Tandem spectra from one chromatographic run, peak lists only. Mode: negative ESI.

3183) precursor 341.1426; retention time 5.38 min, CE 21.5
peak_mz = [90.9321, 99.0942, 115.9195, 116.9272, 146.9223, 148.9379, 149.9360, 150.8835, 158.9745, 177.8616, 180.8580, 192.9280, 193.9264, 206.8728, 207.8720, 222.8409, 297.1522, 314.3499, 341.1426]
rel_int = [2, 1, 1, 8, 7, 1, 5, 1, 2, 1, 1, 3, 4, 4, 2, 4, 2, 1, 100]

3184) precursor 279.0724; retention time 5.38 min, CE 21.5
peak_mz = [129.0181]
rel_int = [100]

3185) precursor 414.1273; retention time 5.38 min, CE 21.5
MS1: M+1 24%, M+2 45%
peak_mz = [98.9879, 99.9242, 116.9266, 134.8930, 242.0555, 256.8667, 379.1145, 379.1582]
rel_int = [5, 8, 8, 20, 6, 7, 11, 100]

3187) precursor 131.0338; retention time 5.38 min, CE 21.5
peak_mz = [59.9200, 85.0645, 87.0436, 98.9376, 99.9245, 113.9249, 131.0343]
rel_int = [3, 4, 17, 7, 19, 100, 6]

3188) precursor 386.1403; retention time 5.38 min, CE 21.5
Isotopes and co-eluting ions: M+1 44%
peak_mz = [99.9244, 100.9322, 114.0218, 115.9191, 144.9221, 176.8090, 194.2244, 216.8370, 341.1423, 344.7660]
rel_int = [65, 13, 7, 49, 53, 8, 9, 10, 100, 9]

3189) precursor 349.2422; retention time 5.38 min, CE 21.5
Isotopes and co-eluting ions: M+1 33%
peak_mz = [73.9672, 139.0788, 238.8156, 295.8793, 303.2326, 349.2416]
rel_int = [2, 2, 2, 2, 8, 100]

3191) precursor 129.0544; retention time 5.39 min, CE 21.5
peak_mz = [60.9330, 71.0586, 71.0629, 84.9833, 85.0280, 85.1206, 97.9298, 99.9242, 129.0545]
rel_int = [16, 39, 54, 22, 38, 21, 18, 100, 49]

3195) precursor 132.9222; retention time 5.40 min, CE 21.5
peak_mz = [100.9322, 115.9194, 116.9195, 132.9222]
rel_int = [10, 100, 4, 18]

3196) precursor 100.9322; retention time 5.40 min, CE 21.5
peak_mz = [83.9292, 100.9321]
rel_int = [1, 100]

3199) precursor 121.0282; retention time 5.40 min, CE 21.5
peak_mz = [52.9703, 94.0280, 101.8778, 121.0282]
rel_int = [2, 3, 2, 100]

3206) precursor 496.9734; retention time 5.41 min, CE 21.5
peak_mz = [77.8766, 154.2012, 194.1547, 317.7483]
rel_int = [77, 82, 90, 100]

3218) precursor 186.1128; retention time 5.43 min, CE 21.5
peak_mz = [50.9297, 114.8390, 125.0958, 139.8882, 142.8967, 158.8916, 178.9877, 186.1127]
rel_int = [3, 3, 57, 4, 8, 17, 3, 100]

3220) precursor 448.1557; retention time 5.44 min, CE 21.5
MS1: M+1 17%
peak_mz = [99.9243, 115.9194, 116.9277, 141.1252, 144.9221, 235.7350, 278.8185, 295.8768, 386.1564, 403.1577]
rel_int = [51, 32, 9, 6, 52, 6, 7, 6, 8, 100]

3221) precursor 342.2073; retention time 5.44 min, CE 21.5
peak_mz = [69.9450, 89.9243, 90.9223, 90.9320, 91.9300, 93.1037, 99.9243, 116.9273, 117.9275, 130.9274, 146.9221, 147.9202, 148.9178, 149.9357, 158.9743, 177.8612, 181.8548, 183.8723, 192.9283, 193.9260, 205.8557, 207.8721, 208.8694, 224.8638, 283.9628, 286.8651, 324.7336, 342.2074]
rel_int = [31, 5, 4, 6, 6, 3, 42, 6, 4, 5, 14, 12, 5, 76, 3, 5, 6, 5, 8, 57, 5, 22, 7, 3, 3, 5, 3, 100]

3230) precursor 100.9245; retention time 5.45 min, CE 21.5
peak_mz = [99.9244, 100.9247, 100.9321, 100.9666]
rel_int = [25, 18, 100, 1]

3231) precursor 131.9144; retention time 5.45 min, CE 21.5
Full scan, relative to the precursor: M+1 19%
peak_mz = [99.9243, 100.9322, 115.9194]
rel_int = [4, 6, 100]

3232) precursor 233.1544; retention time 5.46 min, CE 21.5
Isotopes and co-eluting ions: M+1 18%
peak_mz = [83.0487, 129.0181, 159.0653, 188.9422, 233.1542]
rel_int = [2, 1, 1, 1, 100]

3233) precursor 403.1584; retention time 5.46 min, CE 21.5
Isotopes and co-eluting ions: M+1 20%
peak_mz = [69.1012, 116.9271, 185.0879, 403.1581]
rel_int = [1, 10, 1, 100]

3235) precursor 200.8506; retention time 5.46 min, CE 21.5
peak_mz = [99.9243]
rel_int = [100]

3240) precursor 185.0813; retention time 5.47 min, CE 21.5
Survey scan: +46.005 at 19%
peak_mz = [89.0008, 97.0644, 99.9242, 123.0803, 125.0955, 128.0781, 140.8985, 141.0909, 156.8938, 167.0705, 185.0810]
rel_int = [6, 7, 11, 7, 23, 6, 45, 100, 78, 9, 62]

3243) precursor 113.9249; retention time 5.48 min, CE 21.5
peak_mz = [68.9943, 69.9976, 95.1043, 97.9298, 113.9249]
rel_int = [16, 14, 1, 12, 100]

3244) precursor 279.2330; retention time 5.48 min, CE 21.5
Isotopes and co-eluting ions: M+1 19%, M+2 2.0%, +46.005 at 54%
peak_mz = [129.0180, 279.2330]
rel_int = [1, 100]

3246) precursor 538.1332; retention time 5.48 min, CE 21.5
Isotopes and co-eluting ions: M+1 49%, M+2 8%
peak_mz = [99.9243, 115.9194, 116.9273, 156.9587, 158.9745, 199.8502, 200.8582, 258.9006, 287.0992, 353.1487, 379.1583, 380.1652, 393.8176, 463.0890, 479.0841, 484.7386]
rel_int = [94, 5, 6, 7, 9, 82, 100, 8, 2, 2, 56, 4, 3, 4, 10, 2]

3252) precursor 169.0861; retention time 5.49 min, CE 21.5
peak_mz = [54.0702, 97.0643, 107.0488, 125.0595, 125.0958, 169.0860]
rel_int = [7, 11, 6, 8, 100, 44]

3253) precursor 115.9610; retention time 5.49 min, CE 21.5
peak_mz = [69.5514, 99.9243]
rel_int = [29, 100]

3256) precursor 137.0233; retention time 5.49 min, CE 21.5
peak_mz = [52.9320, 93.0331, 99.9244, 137.0236]
rel_int = [11, 68, 17, 100]

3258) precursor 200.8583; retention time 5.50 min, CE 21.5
peak_mz = [99.9243, 200.8583]
rel_int = [8, 100]

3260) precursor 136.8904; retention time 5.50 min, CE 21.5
peak_mz = [89.0985, 93.0330, 135.1307, 136.8905]
rel_int = [1, 4, 1, 100]

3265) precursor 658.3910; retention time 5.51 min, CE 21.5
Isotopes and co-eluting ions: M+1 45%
peak_mz = [99.9246, 116.9274, 379.1583]
rel_int = [2, 3, 100]

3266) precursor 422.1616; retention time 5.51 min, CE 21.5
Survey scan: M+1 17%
peak_mz = [97.9298, 98.9377, 113.9247, 142.9281, 151.0974, 217.1197, 377.1638]
rel_int = [86, 21, 37, 42, 7, 7, 100]

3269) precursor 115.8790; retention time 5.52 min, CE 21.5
peak_mz = [70.6322, 99.9243]
rel_int = [15, 100]

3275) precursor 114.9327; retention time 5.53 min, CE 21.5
peak_mz = [68.9943, 97.9299, 99.9244, 114.9327]
rel_int = [5, 11, 78, 100]

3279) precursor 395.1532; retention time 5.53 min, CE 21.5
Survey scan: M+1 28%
peak_mz = [61.0853, 99.9243, 100.9321, 115.9194, 116.9272, 302.0366, 307.8382, 340.0801, 363.1634, 378.1505, 381.1730, 383.9108, 395.1529]
rel_int = [1, 2, 3, 22, 7, 1, 1, 1, 32, 2, 2, 1, 100]

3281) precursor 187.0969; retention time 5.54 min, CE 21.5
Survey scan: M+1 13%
peak_mz = [99.9246, 113.9254, 114.9332, 115.9191, 125.0959, 126.0993, 142.8972, 143.8976, 158.8921, 159.8930, 170.8676, 187.0968]
rel_int = [2, 2, 2, 3, 40, 4, 8, 11, 13, 18, 2, 100]

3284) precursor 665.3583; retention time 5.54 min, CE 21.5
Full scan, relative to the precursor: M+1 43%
peak_mz = [73.9262, 73.9306, 158.9741, 363.0178, 465.1805, 632.2308, 665.3575]
rel_int = [2, 5, 2, 2, 2, 1, 100]

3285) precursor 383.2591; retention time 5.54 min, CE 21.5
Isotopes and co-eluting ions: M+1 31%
peak_mz = [79.0302, 99.9241, 100.9239, 101.9227, 102.9284, 228.1055, 270.8679, 272.2669, 383.2592]
rel_int = [2, 2, 2, 2, 2, 2, 2, 2, 100]

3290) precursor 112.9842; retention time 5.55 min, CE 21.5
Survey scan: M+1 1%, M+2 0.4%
peak_mz = [68.9942, 70.4115, 112.9842]
rel_int = [100, 2, 9]

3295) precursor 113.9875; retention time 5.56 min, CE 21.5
peak_mz = [68.9943, 69.9976, 97.9299, 113.9878]
rel_int = [93, 82, 100, 20]

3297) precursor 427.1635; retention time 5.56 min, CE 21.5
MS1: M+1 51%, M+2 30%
peak_mz = [54.9586, 90.9321, 99.9143, 99.9245, 100.9247, 101.9229, 113.9252, 134.1504, 146.9204, 291.1629, 321.1393, 323.1522, 325.1702, 337.1694, 351.1465, 369.1584, 382.1637]
rel_int = [3, 8, 3, 4, 5, 3, 4, 4, 5, 4, 5, 11, 16, 8, 10, 100, 14]

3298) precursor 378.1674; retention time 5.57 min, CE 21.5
peak_mz = [70.9954, 97.9299, 99.9246, 100.9324, 112.0897, 114.9331, 115.9191, 116.9273, 142.1546, 292.8286, 321.7564, 352.6791, 360.1502, 360.3228, 361.1505, 375.1266, 378.1676]
rel_int = [8, 35, 9, 3, 2, 7, 3, 11, 2, 3, 2, 2, 3, 2, 4, 3, 100]

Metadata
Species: Solanum lycopersicum
MS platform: Thermo Q Exactive Plus Orbitrap
Treatment: hypoxia (48 h waterlogging)
Material: roots
Strain: Moneymaker
Method: C30 reversed phase, negative mode
Extract: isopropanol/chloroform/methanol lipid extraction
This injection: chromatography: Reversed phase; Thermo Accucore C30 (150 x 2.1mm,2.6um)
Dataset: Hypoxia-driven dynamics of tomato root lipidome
